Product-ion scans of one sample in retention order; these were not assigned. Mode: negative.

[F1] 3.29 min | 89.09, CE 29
strong (>30%): 88.81
medium (5-30%): 87.92

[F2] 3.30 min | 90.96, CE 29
strong (>30%): 90.78
weak (<5%): 88.82

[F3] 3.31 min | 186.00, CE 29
strong (>30%): 123.80 146.84 148.00 165.94 167.02 167.96
medium (5-30%): 91.77 92.81 124.82 140.82

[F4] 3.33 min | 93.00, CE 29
strong (>30%): 92.69
weak (<5%): 72.02 72.92 73.96

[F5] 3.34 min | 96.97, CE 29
strong (>30%): 96.86
weak (<5%): 52.69

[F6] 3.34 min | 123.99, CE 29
strong (>30%): 61.66 79.55 123.78
medium (5-30%): 59.75 91.83 103.82 104.86
weak (<5%): 92.87 105.91

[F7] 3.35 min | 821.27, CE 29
strong (>30%): 698.23
weak (<5%): 666.44 789.37

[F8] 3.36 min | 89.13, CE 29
strong (>30%): 88.75
medium (5-30%): 87.89

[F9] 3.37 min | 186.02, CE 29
strong (>30%): 123.89 124.95 146.90 147.90 166.92 167.95
medium (5-30%): 91.78 92.78 115.90 146.14

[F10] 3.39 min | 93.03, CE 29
strong (>30%): 92.78
weak (<5%): 61.88 71.88

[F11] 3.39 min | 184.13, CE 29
strong (>30%): 88.87 120.85 164.99 165.88
medium (5-30%): 139.08 140.12 140.90 145.80 146.85 166.98

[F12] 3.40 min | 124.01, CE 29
strong (>30%): 61.61 79.57 123.77
medium (5-30%): 59.68 91.71 92.85 104.80
weak (<5%): 91.00 103.82 105.85

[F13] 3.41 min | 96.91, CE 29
strong (>30%): 96.71
weak (<5%): 52.66

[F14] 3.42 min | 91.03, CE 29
strong (>30%): 90.97
weak (<5%): 89.24

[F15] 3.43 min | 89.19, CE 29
strong (>30%): 75.96

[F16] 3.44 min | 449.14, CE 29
strong (>30%): 240.96 257.02
medium (5-30%): 238.93 242.02 257.92

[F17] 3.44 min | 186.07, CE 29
strong (>30%): 123.90 125.04 146.92 147.94 166.92 167.88
medium (5-30%): 91.87 92.83 122.91 165.91

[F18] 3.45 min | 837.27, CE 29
strong (>30%): 624.29 656.33 657.27 714.34 819.32 820.43
medium (5-30%): 582.31 642.44 686.28 805.25

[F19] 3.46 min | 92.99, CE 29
strong (>30%): 92.79
weak (<5%): 73.05 73.91

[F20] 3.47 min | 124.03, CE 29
strong (>30%): 61.72 79.60 123.81
medium (5-30%): 103.73 104.76
weak (<5%): 59.89 90.94 91.63 92.79 105.91

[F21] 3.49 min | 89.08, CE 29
strong (>30%): 88.79
medium (5-30%): 87.98

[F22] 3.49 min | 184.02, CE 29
strong (>30%): 88.82 139.02 146.03 164.83 165.82
medium (5-30%): 120.90 140.04 140.96 146.88 152.92

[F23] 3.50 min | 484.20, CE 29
strong (>30%): 366.12 466.05
medium (5-30%): 367.16 394.02 467.16
weak (<5%): 306.06 364.11 376.02 395.13 406.25

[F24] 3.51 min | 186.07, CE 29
strong (>30%): 123.64 146.88 165.86 166.90 167.96
medium (5-30%): 91.81 92.71 125.01 140.85 147.94

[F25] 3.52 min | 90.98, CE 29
strong (>30%): 90.90
weak (<5%): 88.90

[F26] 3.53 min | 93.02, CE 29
strong (>30%): 92.79
weak (<5%): 59.94 60.81 61.93 72.89

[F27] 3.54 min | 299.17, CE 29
strong (>30%): 143.03 182.99 201.01 263.07 281.15
medium (5-30%): 148.89 154.94 180.97 211.01 219.02

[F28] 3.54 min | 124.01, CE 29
strong (>30%): 61.82 79.28 79.89 123.81
medium (5-30%): 61.20 91.80 103.82 104.79
weak (<5%): 90.82 105.90

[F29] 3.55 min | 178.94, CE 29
strong (>30%): 88.66 142.92 160.85
medium (5-30%): 86.65 118.60 130.84 134.00 134.82 148.91 158.85

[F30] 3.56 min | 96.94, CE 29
strong (>30%): 96.70
weak (<5%): 52.72

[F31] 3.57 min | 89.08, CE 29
strong (>30%): 88.75
medium (5-30%): 87.72

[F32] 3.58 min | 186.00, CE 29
strong (>30%): 91.84 123.89 146.85 147.89 166.06 166.87 167.84
medium (5-30%): 92.80 115.90 124.99

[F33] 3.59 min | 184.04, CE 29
strong (>30%): 88.97 138.97 145.97 165.03 165.87
medium (5-30%): 92.72 119.94 139.93 140.87 146.92

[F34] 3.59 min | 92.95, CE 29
strong (>30%): 92.74
weak (<5%): 73.99

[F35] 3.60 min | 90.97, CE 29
strong (>30%): 90.76
weak (<5%): 59.97 89.14

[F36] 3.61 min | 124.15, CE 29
strong (>30%): 61.75 79.70 123.75
medium (5-30%): 61.11 91.66 104.00 104.96 105.77
weak (<5%): 90.63

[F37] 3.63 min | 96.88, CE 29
strong (>30%): 96.80
weak (<5%): 52.69

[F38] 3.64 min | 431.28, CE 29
strong (>30%): 186.94 261.06
medium (5-30%): 188.07 262.18
weak (<5%): 124.85

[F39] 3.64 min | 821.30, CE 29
strong (>30%): 698.35
medium (5-30%): 789.36 803.29
weak (<5%): 666.46

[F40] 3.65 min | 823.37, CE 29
strong (>30%): 698.38 699.34
medium (5-30%): 700.34 789.35 803.44
weak (<5%): 790.32 804.40

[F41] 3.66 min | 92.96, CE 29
strong (>30%): 92.75
weak (<5%): 91.76

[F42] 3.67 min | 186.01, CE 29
strong (>30%): 123.94 124.91 146.92 148.01 165.98 166.98 168.06
medium (5-30%): 91.79 115.80 140.88

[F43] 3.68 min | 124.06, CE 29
strong (>30%): 61.72 79.81 104.81 123.71
medium (5-30%): 59.78 79.15 91.85 92.91 103.82 105.86

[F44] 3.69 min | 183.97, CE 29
strong (>30%): 88.83 119.79 120.80 138.87 139.79 145.92 147.09 165.00 166.00
medium (5-30%): 132.85

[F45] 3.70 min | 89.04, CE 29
strong (>30%): 88.84
medium (5-30%): 87.92

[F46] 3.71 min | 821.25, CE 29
strong (>30%): 698.32 803.40
medium (5-30%): 656.27 657.26 666.40 699.39 771.50 804.45
weak (<5%): 624.39 789.52

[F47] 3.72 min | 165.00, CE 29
strong (>30%): 92.87 120.82 132.77 135.85 136.91 146.96 148.82 165.05
medium (5-30%): 100.79 101.75

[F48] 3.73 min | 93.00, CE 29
strong (>30%): 92.71
weak (<5%): 72.94 90.02

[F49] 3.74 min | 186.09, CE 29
strong (>30%): 123.97 124.98 146.82 147.94 165.88 166.91 167.84
medium (5-30%): 91.87 115.92 140.91

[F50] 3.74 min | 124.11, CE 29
strong (>30%): 61.70 79.11 79.86 123.79
medium (5-30%): 59.75 91.74 92.75 103.89 104.88
weak (<5%): 60.86

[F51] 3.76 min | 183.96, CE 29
strong (>30%): 88.82 139.04 145.90 146.94 164.98 166.02
medium (5-30%): 92.74 115.86 120.88 139.84

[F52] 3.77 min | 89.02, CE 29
strong (>30%): 88.70
medium (5-30%): 87.82

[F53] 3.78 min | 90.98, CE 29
strong (>30%): 90.74
weak (<5%): 72.88 73.99

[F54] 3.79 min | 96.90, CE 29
strong (>30%): 96.84
weak (<5%): 52.70

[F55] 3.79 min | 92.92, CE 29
strong (>30%): 92.84
weak (<5%): 60.81 72.89

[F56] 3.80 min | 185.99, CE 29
strong (>30%): 123.86 146.95 147.82 165.84 166.76 167.95
medium (5-30%): 91.90 122.87 125.02 141.03

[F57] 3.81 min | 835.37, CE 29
strong (>30%): 803.41
medium (5-30%): 771.48 804.35

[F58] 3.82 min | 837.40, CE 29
strong (>30%): 803.32 804.40
medium (5-30%): 771.51 772.49 805.33

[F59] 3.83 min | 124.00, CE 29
strong (>30%): 61.68 79.71 123.79
medium (5-30%): 59.82 78.73 103.91 104.91
weak (<5%): 90.75 91.76 105.96

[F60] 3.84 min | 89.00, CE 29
strong (>30%): 88.71
weak (<5%): 74.89

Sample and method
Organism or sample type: Nicotiana tabacum
Preparation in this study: Lyophilized leaf (6 mg) extracted in methanol with recovery standards on a MicroLab STAR system; split for LC and GC. LC-MS on Thermo LTQ in positive and negative ion modes.
Method: LC-MS negative ion mode, Thermo LTQ
Strain: White Burley
Material: leaf
Study: M-CMV infected Nicotiana tabacum
Repository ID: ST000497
